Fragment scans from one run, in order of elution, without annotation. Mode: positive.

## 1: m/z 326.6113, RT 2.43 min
productMz:244.0590 i:999
productMz:185.1113 i:459
productMz:86.0707 i:386
productMz:169.0845 i:254
productMz:147.0334 i:246
productMz:213.0982 i:205
productMz:130.0118 i:173
productMz:310.1235 i:161
productMz:197.0714 i:159
productMz:227.0375 i:153

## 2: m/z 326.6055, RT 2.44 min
productMz:244.0548 i:999
productMz:185.1079 i:462
productMz:86.0692 i:360
productMz:169.0819 i:265
productMz:147.0311 i:235
productMz:213.0947 i:197
productMz:227.0330 i:175
productMz:130.0096 i:154
productMz:197.0679 i:154
productMz:310.1179 i:146

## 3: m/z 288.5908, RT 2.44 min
productMz:110.0368 i:999
productMz:116.0343 i:789
productMz:251.0737 i:498
productMz:223.0875 i:409
productMz:86.0692 i:280
productMz:178.0796 i:200
productMz:252.0760 i:70
productMz:224.0896 i:56
productMz:111.0384 i:53
productMz:117.0376 i:48

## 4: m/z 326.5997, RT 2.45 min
productMz:244.0500 i:999
productMz:185.1048 i:419
productMz:86.0676 i:373
productMz:169.0783 i:248
productMz:147.0281 i:247
productMz:213.0912 i:196
productMz:227.0290 i:176
productMz:197.0650 i:164
productMz:130.0072 i:143
productMz:310.1124 i:143

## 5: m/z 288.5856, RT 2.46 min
productMz:110.0348 i:999
productMz:116.0324 i:738
productMz:251.0690 i:464
productMz:223.0831 i:405
productMz:178.0762 i:257
productMz:86.0676 i:248
productMz:252.0720 i:73
productMz:111.0367 i:59
productMz:161.0566 i:47
productMz:117.0358 i:45

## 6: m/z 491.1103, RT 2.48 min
productMz:229.0728 i:999
productMz:136.0263 i:267
productMz:230.0752 i:187
productMz:235.0599 i:160
productMz:263.0448 i:76

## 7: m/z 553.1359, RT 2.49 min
productMz:553.1359 i:999
productMz:229.0725 i:346
productMz:325.0703 i:203
productMz:440.0934 i:166
productMz:212.0273 i:131
productMz:230.0312 i:123
productMz:343.0739 i:109
productMz:309.0353 i:93
productMz:211.0683 i:76
productMz:244.0408 i:71

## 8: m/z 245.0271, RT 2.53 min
productMz:245.0273 i:999
productMz:154.0097 i:446
productMz:120.0305 i:322
productMz:217.0437 i:117
productMz:172.0398 i:63
productMz:153.0013 i:49
productMz:121.0324 i:30
productMz:155.0131 i:30
productMz:98.0178 i:25
productMz:148.0126 i:19

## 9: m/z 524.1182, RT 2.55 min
productMz:312.0577 i:999
productMz:197.0435 i:947
productMz:169.0604 i:639
productMz:310.0790 i:368
productMz:409.1050 i:299
productMz:116.0199 i:263
productMz:213.0684 i:218
productMz:185.0847 i:187
productMz:313.0600 i:153
productMz:381.1222 i:116

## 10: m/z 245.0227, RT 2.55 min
productMz:245.0224 i:999
productMz:154.0072 i:377
productMz:120.0280 i:372
productMz:217.0385 i:114
productMz:152.9989 i:67
productMz:172.0371 i:53
productMz:86.0577 i:47
productMz:155.0094 i:44
productMz:98.0177 i:37
productMz:121.0307 i:33

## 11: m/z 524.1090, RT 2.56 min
productMz:312.0522 i:999
productMz:197.0402 i:928
productMz:169.0574 i:652
productMz:310.0744 i:378
productMz:409.0977 i:277
productMz:116.0179 i:233
productMz:213.0637 i:202
productMz:263.0207 i:180
productMz:313.0540 i:165
productMz:185.0812 i:151

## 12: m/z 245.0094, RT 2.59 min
productMz:245.0093 i:999
productMz:120.0215 i:545
productMz:153.9985 i:399
productMz:98.0114 i:110
productMz:217.0280 i:83
productMz:121.0243 i:62
productMz:172.0270 i:50
productMz:152.9912 i:43
productMz:155.0000 i:26
productMz:103.0036 i:26

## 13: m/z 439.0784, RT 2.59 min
productMz:211.0416 i:999
productMz:439.0784 i:795
productMz:324.0706 i:557
productMz:183.0607 i:486
productMz:86.0539 i:453
productMz:326.0494 i:422
productMz:229.0444 i:356
productMz:116.0138 i:260
productMz:213.0553 i:119
productMz:325.0722 i:86

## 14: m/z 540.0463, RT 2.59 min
productMz:215.0346 i:999
productMz:200.0420 i:608
productMz:228.0229 i:198
productMz:86.0532 i:174
productMz:216.0371 i:141
productMz:183.0601 i:126
productMz:155.0414 i:107
productMz:183.0229 i:89
productMz:308.0477 i:78
productMz:316.0332 i:76

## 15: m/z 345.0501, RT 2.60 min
productMz:251.0260 i:999
productMz:110.0159 i:954
productMz:229.0409 i:783
productMz:223.0451 i:595
productMz:116.0120 i:371
productMz:178.0453 i:351
productMz:86.0531 i:285
productMz:252.0283 i:126
productMz:230.0439 i:93
productMz:217.0429 i:88

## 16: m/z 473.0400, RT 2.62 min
productMz:229.0404 i:999
productMz:217.0253 i:155
productMz:245.0060 i:110
productMz:230.0429 i:107
productMz:473.0403 i:83
productMz:376.0348 i:67
productMz:120.0203 i:52

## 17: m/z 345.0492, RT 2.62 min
productMz:110.0157 i:999
productMz:251.0250 i:819
productMz:229.0405 i:682
productMz:223.0432 i:541
productMz:116.0121 i:367
productMz:86.0528 i:347
productMz:178.0449 i:277
productMz:252.0278 i:113
productMz:183.0576 i:92
productMz:165.9785 i:92

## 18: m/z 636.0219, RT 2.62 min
productMz:375.9995 i:999
productMz:260.9934 i:538
productMz:233.0121 i:523
productMz:120.0199 i:334
productMz:136.0072 i:207
productMz:377.0022 i:205
productMz:116.0120 i:153
productMz:358.0341 i:134
productMz:233.0495 i:109
productMz:636.0228 i:106

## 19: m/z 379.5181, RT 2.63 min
productMz:217.0251 i:999
productMz:118.0262 i:919
productMz:344.0095 i:838
productMz:245.0061 i:826
productMz:226.9890 i:732
productMz:143.0455 i:629
productMz:268.0307 i:583
productMz:171.0271 i:545
productMz:102.0028 i:519
productMz:120.0198 i:379

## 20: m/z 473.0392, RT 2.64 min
productMz:229.0402 i:999
productMz:217.0258 i:142
productMz:245.0053 i:120
productMz:230.0428 i:109
productMz:120.0200 i:99
productMz:473.0425 i:85
productMz:376.0337 i:81
productMz:86.0530 i:56
productMz:183.0569 i:44

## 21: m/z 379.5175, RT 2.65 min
productMz:118.0262 i:999
productMz:245.0044 i:902
productMz:217.0240 i:876
productMz:344.0092 i:802
productMz:226.9874 i:774
productMz:143.0461 i:719
productMz:268.0326 i:584
productMz:171.0264 i:550
productMz:102.0019 i:522
productMz:199.0086 i:352

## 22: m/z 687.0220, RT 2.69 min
productMz:229.0506 i:999
productMz:685.0574 i:351
productMz:440.0504 i:269
productMz:216.9836 i:259
productMz:331.0270 i:157
productMz:217.9926 i:151
productMz:212.0073 i:136
productMz:684.0616 i:134
productMz:120.0254 i:133
productMz:167.0061 i:130

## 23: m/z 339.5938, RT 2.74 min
productMz:112.0717 i:999
productMz:239.0912 i:907
productMz:211.1042 i:853
productMz:244.0446 i:492
productMz:336.1123 i:396
productMz:169.0733 i:366
productMz:197.0582 i:300
productMz:147.0244 i:203
productMz:98.0607 i:183
productMz:140.0922 i:176

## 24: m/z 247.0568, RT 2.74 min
productMz:247.0583 i:999
productMz:120.0385 i:914
productMz:174.0668 i:385
productMz:219.0777 i:230
productMz:175.0713 i:124
productMz:117.0266 i:87
productMz:121.0423 i:87
productMz:184.0035 i:81
productMz:202.0486 i:58
productMz:203.0284 i:56

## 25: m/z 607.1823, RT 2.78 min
productMz:230.0559 i:999
productMz:136.0408 i:197
productMz:213.1066 i:121
productMz:155.0419 i:118
productMz:231.0589 i:115
productMz:185.1181 i:111
productMz:217.0778 i:107
productMz:183.1022 i:106
productMz:365.1280 i:94
productMz:594.1751 i:87

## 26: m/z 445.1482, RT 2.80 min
productMz:136.0452 i:999
productMz:235.0936 i:653
productMz:383.1455 i:646
productMz:229.1051 i:569
productMz:399.1158 i:398
productMz:155.0474 i:230
productMz:217.0868 i:226
productMz:245.0755 i:224
productMz:263.0826 i:207
productMz:286.1140 i:157

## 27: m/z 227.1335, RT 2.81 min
productMz:227.1338 i:999
productMz:86.0804 i:354
productMz:199.1437 i:242
productMz:154.1288 i:166
productMz:114.0698 i:86
productMz:182.1215 i:80
productMz:87.0815 i:37
productMz:140.0396 i:15
productMz:155.1292 i:15
productMz:181.0639 i:15

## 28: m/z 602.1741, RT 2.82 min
productMz:360.1385 i:999
productMz:217.1009 i:957
productMz:340.0816 i:809
productMz:245.0916 i:644
productMz:116.0525 i:553
productMz:459.1368 i:512
productMz:167.0559 i:384
productMz:487.1293 i:332
productMz:120.0614 i:316
productMz:361.1404 i:188

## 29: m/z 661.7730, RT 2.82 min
productMz:245.0767 i:999
productMz:86.0822 i:171
productMz:583.2365 i:163
productMz:298.1318 i:152
productMz:496.2370 i:138
productMz:229.1199 i:120
productMz:199.0780 i:119
productMz:101.0547 i:115
productMz:246.0785 i:115
productMz:120.0622 i:113

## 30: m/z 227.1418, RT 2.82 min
productMz:227.1405 i:999
productMz:86.0828 i:403
productMz:199.1511 i:135
productMz:154.1358 i:107
productMz:182.1257 i:107
productMz:114.0723 i:64
productMz:155.1374 i:33
productMz:200.1491 i:24
productMz:87.0845 i:21
productMz:183.1315 i:16

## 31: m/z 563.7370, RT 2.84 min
productMz:230.0871 i:999
productMz:162.0719 i:284
productMz:261.1291 i:274
productMz:344.1411 i:250
productMz:365.1760 i:200
productMz:289.1230 i:193
productMz:217.1083 i:189
productMz:171.1290 i:159
productMz:337.1836 i:148
productMz:245.0978 i:143

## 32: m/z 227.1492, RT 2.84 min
productMz:227.1500 i:999
productMz:86.0849 i:719
productMz:182.1324 i:332
productMz:114.0771 i:137
productMz:199.1583 i:124
productMz:154.1411 i:61
productMz:87.0870 i:44
productMz:209.0759 i:30

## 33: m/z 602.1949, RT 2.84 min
productMz:360.1507 i:999
productMz:217.1082 i:915
productMz:340.0931 i:751
productMz:245.1001 i:592
productMz:116.0564 i:588
productMz:459.1518 i:499
productMz:167.0618 i:365
productMz:487.1430 i:318
productMz:361.1541 i:230
productMz:120.0660 i:229

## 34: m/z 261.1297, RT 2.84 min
productMz:120.0662 i:999
productMz:261.1302 i:936
productMz:233.1365 i:250
productMz:86.0858 i:189
productMz:188.1209 i:146
productMz:216.1138 i:106
productMz:121.0689 i:86
productMz:234.1369 i:59
productMz:114.0763 i:48
productMz:91.0428 i:43

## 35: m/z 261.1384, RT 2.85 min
productMz:261.1387 i:999
productMz:120.0700 i:865
productMz:86.0881 i:285
productMz:233.1461 i:236
productMz:188.1287 i:114
productMz:216.1192 i:109
productMz:121.0743 i:68
productMz:114.0798 i:58
productMz:234.1511 i:55
productMz:103.0437 i:43

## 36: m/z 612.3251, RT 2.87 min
productMz:174.0573 i:999
productMz:344.1653 i:656
productMz:287.1363 i:482
productMz:199.1353 i:451
productMz:245.1062 i:315
productMz:171.1409 i:301
productMz:217.1231 i:271
productMz:259.1437 i:256
productMz:230.1022 i:249
productMz:120.0739 i:243

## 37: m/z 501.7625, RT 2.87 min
productMz:229.1429 i:999
productMz:86.0913 i:444
productMz:383.2108 i:419
productMz:136.0695 i:405
productMz:185.1555 i:385
productMz:120.0750 i:291
productMz:213.1497 i:232
productMz:217.1217 i:178
productMz:127.0796 i:169
productMz:286.1631 i:168

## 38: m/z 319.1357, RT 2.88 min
productMz:273.1303 i:999
productMz:178.0586 i:930
productMz:319.1342 i:382
productMz:205.0698 i:329
productMz:206.0525 i:236
productMz:274.1298 i:170
productMz:160.0478 i:110
productMz:255.1213 i:94
productMz:179.0613 i:72
productMz:188.0476 i:46

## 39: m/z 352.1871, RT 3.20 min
productMz:235.1085 i:999
productMz:179.1174 i:734
productMz:352.1858 i:534
productMz:123.0544 i:169
productMz:236.1116 i:115
productMz:180.1200 i:98
productMz:194.1191 i:63
productMz:207.1127 i:59
productMz:137.1052 i:55
productMz:307.2012 i:48

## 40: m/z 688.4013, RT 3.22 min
productMz:249.1595 i:999
productMz:244.1287 i:669
productMz:440.2507 i:650
productMz:326.2075 i:600
productMz:229.1545 i:263
productMz:221.1645 i:241
productMz:193.1686 i:230
productMz:364.1857 i:188
productMz:441.2567 i:168
productMz:250.1601 i:140

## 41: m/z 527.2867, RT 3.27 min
productMz:200.0699 i:999
productMz:299.1389 i:379
productMz:271.1442 i:305
productMz:229.1559 i:185
productMz:172.0743 i:138
productMz:201.0737 i:120
productMz:300.1403 i:71
productMz:272.1502 i:60

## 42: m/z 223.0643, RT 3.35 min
productMz:207.0320 i:999
productMz:199.9821 i:547
productMz:209.0132 i:476
productMz:189.0300 i:428
productMz:187.9674 i:416
productMz:174.0345 i:405
productMz:198.1381 i:369
productMz:207.0976 i:357
productMz:197.1290 i:345
productMz:196.1319 i:321

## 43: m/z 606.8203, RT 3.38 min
productMz:230.1135 i:999
productMz:136.0757 i:676
productMz:344.1812 i:336
productMz:365.2192 i:279
productMz:337.2251 i:250
productMz:583.3253 i:177
productMz:155.0822 i:173
productMz:217.1338 i:139
productMz:154.1214 i:130
productMz:472.2463 i:128

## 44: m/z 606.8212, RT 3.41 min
productMz:230.1144 i:999
productMz:344.1837 i:709
productMz:136.0777 i:685
productMz:583.3329 i:518
productMz:365.2205 i:388
productMz:154.1222 i:330
productMz:337.2236 i:299
productMz:227.1037 i:261
productMz:584.3257 i:251
productMz:252.1329 i:246

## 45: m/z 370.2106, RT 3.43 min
productMz:273.1341 i:999
productMz:301.1289 i:892
productMz:229.1544 i:863
productMz:178.0611 i:478
productMz:206.0554 i:403
productMz:274.1377 i:215
productMz:86.0954 i:204
productMz:160.0486 i:158
productMz:211.1423 i:146
productMz:183.1482 i:142

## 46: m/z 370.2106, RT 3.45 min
productMz:273.1339 i:999
productMz:229.1548 i:863
productMz:301.1295 i:780
productMz:178.0594 i:301
productMz:206.0554 i:292
productMz:183.1476 i:223
productMz:274.1337 i:132
productMz:302.1363 i:98
productMz:86.0952 i:85
productMz:230.1574 i:81

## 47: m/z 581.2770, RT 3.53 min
productMz:581.2820 i:999
productMz:531.7410 i:282
productMz:532.2366 i:125
productMz:482.7229 i:90
productMz:229.1507 i:68
productMz:209.0953 i:60
productMz:214.1410 i:55
productMz:342.1726 i:55
productMz:282.0758 i:52
productMz:483.2195 i:51

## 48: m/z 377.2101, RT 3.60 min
productMz:166.0853 i:999
productMz:120.0800 i:982
productMz:287.1507 i:512
productMz:315.1455 i:418
productMz:148.0737 i:406
productMz:229.1547 i:403
productMz:192.0742 i:241
productMz:184.1322 i:229
productMz:220.0721 i:184
productMz:365.1504 i:141

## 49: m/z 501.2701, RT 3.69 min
productMz:136.0757 i:999
productMz:229.1539 i:274
productMz:383.2262 i:271
productMz:137.0767 i:196
productMz:245.1300 i:188
productMz:399.2047 i:150
productMz:342.1845 i:148
productMz:472.2453 i:143
productMz:120.0792 i:130
productMz:127.0887 i:126

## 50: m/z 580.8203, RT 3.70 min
productMz:235.1441 i:999
productMz:344.1795 i:292
productMz:207.1486 i:221
productMz:236.1455 i:180
productMz:179.1540 i:138
productMz:455.2616 i:116
productMz:227.1050 i:97
productMz:101.0697 i:80
productMz:229.1141 i:74
productMz:217.1365 i:65

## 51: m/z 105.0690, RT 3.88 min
productMz:105.0690 i:999
productMz:79.0548 i:159

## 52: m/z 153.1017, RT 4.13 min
productMz:153.1039 i:999
productMz:135.0922 i:342
productMz:123.0886 i:268
productMz:88.9921 i:77
productMz:134.0642 i:74
productMz:93.0258 i:71
productMz:144.9827 i:65
productMz:130.0172 i:47
productMz:107.0617 i:38

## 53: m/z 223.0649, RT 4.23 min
productMz:198.9695 i:999
productMz:201.1130 i:958
productMz:186.0307 i:770
productMz:182.9655 i:728
productMz:133.0661 i:645
productMz:206.1600 i:520
productMz:155.1126 i:500
productMz:209.0165 i:500
productMz:156.9451 i:479
productMz:108.0656 i:458

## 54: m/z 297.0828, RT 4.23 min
productMz:225.0428 i:999
productMz:267.0048 i:796
productMz:281.0569 i:694
productMz:196.9671 i:576
productMz:283.0255 i:508
productMz:154.9621 i:491
productMz:163.1503 i:491
productMz:192.9765 i:474
productMz:241.0475 i:474
productMz:293.8547 i:474

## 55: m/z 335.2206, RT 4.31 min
productMz:335.2227 i:999
productMz:331.1183 i:160
productMz:158.9997 i:93
productMz:93.0442 i:88
productMz:277.1171 i:83
productMz:129.1020 i:80
productMz:293.0968 i:80
productMz:259.1523 i:77
productMz:256.0717 i:75
productMz:80.9486 i:72

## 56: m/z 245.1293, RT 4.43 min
productMz:245.1304 i:999
productMz:120.0786 i:837
productMz:154.0719 i:197
productMz:153.0680 i:184
productMz:98.0611 i:171
productMz:134.0870 i:171
productMz:125.0772 i:162
productMz:212.1437 i:153
productMz:141.1358 i:140
productMz:173.1044 i:131

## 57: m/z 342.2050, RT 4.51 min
productMz:342.2068 i:999
productMz:313.1039 i:141
productMz:226.1250 i:137
productMz:321.0932 i:133
productMz:338.0298 i:126
productMz:110.0721 i:115
productMz:296.0013 i:115
productMz:84.0898 i:112
productMz:316.0709 i:105
productMz:98.9870 i:101

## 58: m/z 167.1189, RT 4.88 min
productMz:167.1168 i:999
productMz:84.9596 i:450
productMz:162.0109 i:142
productMz:152.0474 i:106
productMz:124.0922 i:100
productMz:145.1016 i:100
productMz:83.0593 i:97
productMz:150.1093 i:81
productMz:93.0570 i:78
productMz:163.0037 i:72

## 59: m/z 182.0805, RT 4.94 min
productMz:168.0699 i:999
productMz:138.0661 i:942
productMz:121.0772 i:885
productMz:155.0446 i:885
productMz:153.1449 i:857
productMz:127.1252 i:799
productMz:140.9540 i:799
productMz:151.0902 i:771
productMz:134.0751 i:714
productMz:161.0401 i:685

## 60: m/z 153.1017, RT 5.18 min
productMz:153.1039 i:999
productMz:122.0790 i:121
productMz:135.0892 i:109
productMz:123.0835 i:101
productMz:99.9992 i:97
productMz:110.0588 i:97
productMz:81.0285 i:72
productMz:128.0455 i:72
productMz:149.9527 i:68
productMz:116.0266 i:56

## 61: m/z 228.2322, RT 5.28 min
productMz:228.2323 i:999
productMz:181.0984 i:695
productMz:211.1051 i:119
productMz:86.0941 i:105
productMz:85.0629 i:97
productMz:162.0050 i:72
productMz:163.9329 i:72
productMz:222.9623 i:69
productMz:84.9567 i:58
productMz:222.1509 i:58

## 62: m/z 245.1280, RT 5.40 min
productMz:245.1312 i:999
productMz:120.0822 i:369
productMz:217.1364 i:254
productMz:154.0771 i:165
productMz:161.0670 i:165
productMz:154.0982 i:115
productMz:221.1519 i:109
productMz:230.1221 i:105
productMz:155.0753 i:99
productMz:203.1441 i:99

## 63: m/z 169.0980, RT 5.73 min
productMz:169.0989 i:999
productMz:105.0203 i:126
productMz:126.0918 i:100
productMz:166.0782 i:100
productMz:116.9746 i:97
productMz:151.1292 i:94
productMz:154.0599 i:87
productMz:118.0448 i:81
productMz:141.1256 i:78
productMz:104.9666 i:74

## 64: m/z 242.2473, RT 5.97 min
productMz:242.2502 i:999
productMz:85.1045 i:111
productMz:225.1576 i:106
productMz:113.1080 i:98
productMz:218.0306 i:95
productMz:211.1090 i:93
productMz:197.1643 i:75
productMz:144.0947 i:70
productMz:74.9297 i:65
productMz:84.0810 i:62

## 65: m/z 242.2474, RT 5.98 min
productMz:242.2487 i:999
productMz:201.2029 i:73
productMz:159.9758 i:71
productMz:197.0164 i:69
productMz:225.1727 i:61
productMz:225.9496 i:59
productMz:120.0817 i:56
productMz:206.1219 i:52
productMz:142.1045 i:48
productMz:85.0976 i:46

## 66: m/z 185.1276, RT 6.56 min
productMz:185.1302 i:999
productMz:161.9683 i:272
productMz:86.0939 i:241
productMz:157.1297 i:223
productMz:116.9716 i:186
productMz:173.0760 i:182
productMz:132.9662 i:173
productMz:163.9592 i:164
productMz:181.9774 i:159
productMz:131.0020 i:145

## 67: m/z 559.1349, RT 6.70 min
productMz:559.1337 i:999
productMz:358.0688 i:96
productMz:301.0634 i:83
productMz:371.1092 i:63
productMz:301.2151 i:61
productMz:268.9950 i:59
productMz:266.9989 i:56
productMz:360.1896 i:56
productMz:225.0398 i:49
productMz:287.0130 i:47

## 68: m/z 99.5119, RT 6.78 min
productMz:97.0099 i:999
productMz:88.0023 i:365
productMz:79.0145 i:261
productMz:98.0056 i:112

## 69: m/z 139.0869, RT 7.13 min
productMz:139.0881 i:999
productMz:121.0804 i:104
productMz:121.0694 i:69
productMz:122.0780 i:69
productMz:123.0424 i:64
productMz:126.9671 i:64
productMz:93.0429 i:58
productMz:84.0408 i:43

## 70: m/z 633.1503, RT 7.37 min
productMz:633.1484 i:999
productMz:357.0691 i:93
productMz:285.0035 i:55
productMz:355.0741 i:55
productMz:447.1275 i:50
productMz:358.0635 i:48
productMz:373.1014 i:48
productMz:283.0269 i:44
productMz:283.0440 i:42
productMz:299.0620 i:42

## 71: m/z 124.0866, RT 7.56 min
productMz:124.0891 i:999
productMz:106.0565 i:101
productMz:83.0602 i:97
productMz:106.0737 i:67
productMz:83.0449 i:60
productMz:74.9381 i:40

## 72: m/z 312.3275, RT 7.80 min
productMz:312.3280 i:999
productMz:171.1597 i:134
productMz:111.0418 i:119
productMz:310.1685 i:108
productMz:132.1005 i:104
productMz:83.0869 i:85
productMz:177.0028 i:71
productMz:148.0860 i:67
productMz:156.0782 i:59
productMz:231.1104 i:59

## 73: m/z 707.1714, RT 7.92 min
productMz:707.1686 i:999
productMz:373.1072 i:97
productMz:300.0660 i:76
productMz:360.0271 i:72
productMz:301.0633 i:69
productMz:299.0768 i:58
productMz:357.0708 i:57
productMz:358.0757 i:52
productMz:225.0512 i:50
productMz:372.1070 i:50

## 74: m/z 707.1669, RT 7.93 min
productMz:707.1691 i:999
productMz:299.0623 i:164
productMz:225.0422 i:153
productMz:429.0819 i:129
productMz:285.0035 i:107
productMz:373.0857 i:101
productMz:431.0899 i:98
productMz:372.0853 i:94
productMz:446.1124 i:94
productMz:226.0433 i:90

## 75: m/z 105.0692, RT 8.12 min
productMz:105.0684 i:999
productMz:103.0541 i:121

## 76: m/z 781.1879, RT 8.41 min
productMz:781.1860 i:999
productMz:299.0632 i:255
productMz:225.0426 i:243
productMz:371.1034 i:235
productMz:373.0961 i:208
productMz:285.0052 i:134
productMz:372.0967 i:121
productMz:447.1193 i:116
productMz:300.0593 i:115
productMz:341.0179 i:111

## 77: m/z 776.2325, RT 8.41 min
productMz:371.1010 i:999
productMz:285.0085 i:815
productMz:299.0602 i:612
productMz:225.0428 i:586
productMz:223.0630 i:581
productMz:445.1201 i:494
productMz:266.9972 i:484
productMz:355.0699 i:402
productMz:372.1028 i:387
productMz:429.0884 i:347

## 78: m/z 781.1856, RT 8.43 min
productMz:781.1849 i:999
productMz:299.0633 i:253
productMz:371.1017 i:248
productMz:446.1143 i:147
productMz:225.0623 i:141
productMz:357.0663 i:123
productMz:372.1026 i:108
productMz:373.1107 i:101
productMz:779.5119 i:97
productMz:210.0129 i:94

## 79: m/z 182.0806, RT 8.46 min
productMz:182.0832 i:999
productMz:164.0676 i:195
productMz:140.0726 i:142
productMz:155.1159 i:121
productMz:138.0674 i:100
productMz:153.1384 i:100
productMz:139.0580 i:73
productMz:153.0923 i:50
productMz:103.0535 i:46
productMz:141.0636 i:38

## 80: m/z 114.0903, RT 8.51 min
productMz:114.0893 i:999
productMz:96.0791 i:110
productMz:74.9291 i:99
productMz:79.0516 i:96
productMz:86.0662 i:74
productMz:111.1445 i:50

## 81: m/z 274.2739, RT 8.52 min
productMz:238.0775 i:999
productMz:230.2669 i:794
productMz:213.2369 i:768
productMz:106.0851 i:589
productMz:144.0611 i:487
productMz:271.9155 i:282

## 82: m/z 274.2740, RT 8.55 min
productMz:274.2769 i:999
productMz:88.0731 i:92
productMz:106.0832 i:86
productMz:161.0792 i:84
productMz:188.0272 i:84
productMz:251.1370 i:84
productMz:135.0556 i:78
productMz:176.1254 i:78
productMz:102.0891 i:70
productMz:272.3008 i:65

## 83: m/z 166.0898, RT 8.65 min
productMz:120.0796 i:999
productMz:95.0576 i:220
productMz:124.0884 i:194
productMz:121.0830 i:146
productMz:125.0702 i:84
productMz:93.0678 i:79
productMz:82.0633 i:76
productMz:111.0154 i:74
productMz:137.1033 i:74
productMz:148.0892 i:72

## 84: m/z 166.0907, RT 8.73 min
productMz:120.0806 i:999
productMz:166.0922 i:648
productMz:124.0876 i:300
productMz:95.0592 i:205
productMz:149.0563 i:193
productMz:139.1208 i:187
productMz:139.1388 i:114
productMz:131.0479 i:111
productMz:147.0961 i:101
productMz:125.0684 i:92

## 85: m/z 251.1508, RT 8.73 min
productMz:251.1522 i:999
productMz:110.0721 i:304
productMz:178.1404 i:276
productMz:166.0654 i:199
productMz:156.0649 i:126
productMz:110.0488 i:122
productMz:165.1037 i:119
productMz:83.0459 i:108
productMz:82.9471 i:105
productMz:108.0719 i:105

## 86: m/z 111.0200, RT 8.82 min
productMz:97.0088 i:999
productMz:88.0025 i:573
productMz:106.0136 i:501
productMz:98.0064 i:181
productMz:107.0124 i:144
productMz:89.0008 i:89
productMz:78.9944 i:87
productMz:87.9857 i:79
productMz:105.0127 i:69
productMz:109.0200 i:62

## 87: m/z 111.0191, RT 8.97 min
productMz:97.0076 i:999
productMz:106.0137 i:786
productMz:98.0084 i:391
productMz:109.0163 i:217
productMz:88.0040 i:199
productMz:111.0194 i:101
productMz:107.0152 i:98

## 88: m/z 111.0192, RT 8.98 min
productMz:97.0077 i:999
productMz:88.0031 i:607
productMz:106.0108 i:287
productMz:78.9975 i:105
productMz:109.0168 i:105
productMz:107.0083 i:102

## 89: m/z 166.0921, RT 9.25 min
productMz:120.0794 i:999
productMz:124.0872 i:690
productMz:139.1245 i:292
productMz:122.0830 i:282
productMz:125.0675 i:170
productMz:139.1007 i:112
productMz:132.0475 i:105
productMz:151.0738 i:105
productMz:126.0899 i:102
productMz:136.1043 i:102

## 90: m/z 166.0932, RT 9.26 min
productMz:166.0972 i:999
productMz:120.0803 i:903
productMz:124.0872 i:611
productMz:139.1242 i:178
productMz:122.0823 i:159
productMz:125.0882 i:134
productMz:139.0849 i:134
productMz:123.1009 i:121
productMz:124.1141 i:115
productMz:149.1123 i:111

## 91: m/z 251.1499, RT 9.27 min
productMz:86.0972 i:999
productMz:110.0734 i:527
productMz:178.1348 i:509
productMz:236.0393 i:509
productMz:100.0471 i:454
productMz:177.0773 i:454
productMz:205.1416 i:454
productMz:162.1095 i:399
productMz:224.1618 i:399
productMz:107.0508 i:345

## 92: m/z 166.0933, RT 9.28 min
productMz:166.0925 i:999
productMz:120.0776 i:967
productMz:124.0850 i:753
productMz:107.0473 i:198
productMz:123.0902 i:178
productMz:121.0719 i:170
productMz:137.0956 i:159
productMz:152.0926 i:155
productMz:110.1051 i:151
productMz:119.0539 i:135

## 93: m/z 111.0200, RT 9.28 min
productMz:97.0108 i:999
productMz:88.0054 i:265
productMz:106.0170 i:238
productMz:109.0178 i:200
productMz:79.9968 i:146
productMz:74.9337 i:115
productMz:98.0085 i:111
productMz:78.9957 i:108
productMz:82.0622 i:46
productMz:108.9852 i:46

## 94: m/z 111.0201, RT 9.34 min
productMz:97.0087 i:999
productMz:79.0001 i:353
productMz:106.0126 i:349
productMz:109.0192 i:283
productMz:88.0023 i:177
productMz:83.9973 i:153
productMz:111.0167 i:135
productMz:100.0121 i:121
productMz:106.0696 i:51

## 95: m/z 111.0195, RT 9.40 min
productMz:97.0088 i:999
productMz:88.0030 i:439
productMz:106.0127 i:366
productMz:98.0024 i:191
productMz:107.0127 i:99

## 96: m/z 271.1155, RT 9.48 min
productMz:271.1155 i:999
productMz:213.1643 i:102
productMz:230.1418 i:102
productMz:106.0814 i:98
productMz:187.0645 i:98
productMz:88.0753 i:87
productMz:242.1978 i:87
productMz:231.1029 i:83
productMz:243.0930 i:83
productMz:147.1169 i:79

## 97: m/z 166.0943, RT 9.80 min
productMz:166.0970 i:999
productMz:120.0791 i:584
productMz:124.0867 i:573
productMz:139.1210 i:301
productMz:125.0688 i:174
productMz:149.0964 i:81
productMz:121.0866 i:71
productMz:122.0828 i:68
productMz:121.0649 i:52
productMz:137.1066 i:52

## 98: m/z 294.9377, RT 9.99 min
productMz:90.9750 i:999
productMz:158.9656 i:546
productMz:254.2821 i:90
productMz:217.1056 i:86
productMz:226.9540 i:82
productMz:109.1011 i:80
productMz:157.0542 i:67
productMz:293.1935 i:65
productMz:169.0874 i:57
productMz:165.9438 i:55

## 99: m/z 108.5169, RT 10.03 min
productMz:97.0085 i:999
productMz:106.0144 i:680
productMz:88.0042 i:348
productMz:98.0120 i:261
productMz:101.0100 i:152
productMz:96.0163 i:138
productMz:100.0206 i:128
productMz:79.9949 i:101
productMz:87.0033 i:89
productMz:94.0083 i:89

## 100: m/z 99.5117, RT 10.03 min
productMz:97.0087 i:999
productMz:88.0035 i:429
productMz:98.0070 i:245
productMz:89.0025 i:55

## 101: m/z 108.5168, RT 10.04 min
productMz:87.0042 i:999
productMz:96.0090 i:969
productMz:106.0136 i:416
productMz:97.0084 i:383
productMz:88.0038 i:285
productMz:86.0053 i:170
productMz:98.0113 i:169
productMz:107.0155 i:107
productMz:95.0115 i:94
productMz:77.9964 i:93

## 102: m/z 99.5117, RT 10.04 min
productMz:97.0088 i:999
productMz:88.0035 i:292
productMz:98.0066 i:209
productMz:87.0032 i:90
productMz:89.0016 i:82
productMz:96.0087 i:75

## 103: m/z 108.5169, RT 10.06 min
productMz:87.0035 i:999
productMz:96.0086 i:841
productMz:86.0061 i:96
productMz:97.0075 i:81
productMz:95.0103 i:79
productMz:106.0143 i:78
productMz:77.9989 i:75
productMz:105.0148 i:74
productMz:98.0131 i:60
productMz:88.0036 i:41

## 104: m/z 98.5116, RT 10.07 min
productMz:96.0088 i:999
productMz:87.0036 i:988
productMz:97.0082 i:118
productMz:77.9978 i:78
productMz:88.0046 i:56
productMz:95.0111 i:42

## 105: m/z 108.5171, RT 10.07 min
productMz:87.0036 i:999
productMz:96.0088 i:842
productMz:105.0140 i:103
productMz:77.9983 i:74
productMz:95.0115 i:55
productMz:86.0064 i:49

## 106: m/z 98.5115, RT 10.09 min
productMz:96.0086 i:999
productMz:87.0034 i:797
productMz:86.0067 i:65
productMz:90.9459 i:60
productMz:78.0009 i:50
productMz:97.0094 i:46
productMz:88.0016 i:44

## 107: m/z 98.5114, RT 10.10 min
productMz:87.0033 i:999
productMz:96.0086 i:964
productMz:90.9471 i:72
productMz:95.0113 i:72
productMz:77.9968 i:70
productMz:97.0088 i:54

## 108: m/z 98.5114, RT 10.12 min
productMz:87.0034 i:999
productMz:96.0085 i:951
productMz:77.9985 i:78
productMz:90.9466 i:48
productMz:86.0060 i:40

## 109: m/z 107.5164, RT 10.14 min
productMz:86.0071 i:999
productMz:95.0113 i:706
productMz:87.0030 i:516
productMz:76.9997 i:452
productMz:102.0242 i:247
productMz:104.0165 i:230
productMz:88.9322 i:191
productMz:105.0146 i:102
productMz:99.9473 i:64
productMz:98.0178 i:56

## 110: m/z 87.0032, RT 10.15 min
productMz:84.0129 i:999
productMz:87.0005 i:745

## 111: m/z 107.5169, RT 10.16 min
productMz:95.0119 i:999
productMz:86.0061 i:287
productMz:93.0204 i:269
productMz:77.0028 i:166
productMz:104.0166 i:166
productMz:77.9937 i:145
productMz:96.0098 i:103
productMz:84.0064 i:84
productMz:87.0036 i:79
productMz:85.0071 i:56

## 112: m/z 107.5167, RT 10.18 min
productMz:86.0053 i:999
productMz:95.0108 i:506
productMz:93.0206 i:218
productMz:96.0088 i:184
productMz:104.0166 i:160
productMz:87.0021 i:150
productMz:88.9346 i:139
productMz:98.0187 i:81
productMz:97.9497 i:79
productMz:90.9448 i:76

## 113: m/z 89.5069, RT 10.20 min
productMz:87.0035 i:999
productMz:77.9980 i:76

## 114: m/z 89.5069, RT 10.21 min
productMz:87.0030 i:999
productMz:77.9970 i:83

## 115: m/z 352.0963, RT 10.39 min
productMz:329.0783 i:999
productMz:311.0657 i:241
productMz:330.0836 i:176
productMz:254.0013 i:166
productMz:285.0825 i:127
productMz:153.0658 i:119
productMz:243.0404 i:109
productMz:283.0748 i:106
productMz:182.1460 i:96
productMz:213.9930 i:93

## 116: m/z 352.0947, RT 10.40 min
productMz:329.0766 i:999
productMz:330.0745 i:220
productMz:285.0900 i:211
productMz:287.0327 i:140
productMz:331.1194 i:124
productMz:327.0762 i:112
productMz:124.0777 i:102
productMz:172.0217 i:102
productMz:323.3259 i:102
productMz:186.0484 i:93

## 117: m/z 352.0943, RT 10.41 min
productMz:329.0772 i:999
productMz:285.0956 i:240
productMz:331.1174 i:240
productMz:243.0043 i:220
productMz:265.0740 i:172
productMz:307.0642 i:168
productMz:303.1298 i:160
productMz:182.1114 i:144
productMz:158.0633 i:140
productMz:213.8896 i:136

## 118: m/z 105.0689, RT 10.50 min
productMz:105.0685 i:999
productMz:99.0224 i:116

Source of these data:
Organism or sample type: Escherichia coli
Instrument: maXis 4G
Medium: tryptic soy broth
Extract: solid-phase extraction, methanol eluate
Material: culture supernatant
Data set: AMG Bloom Attack
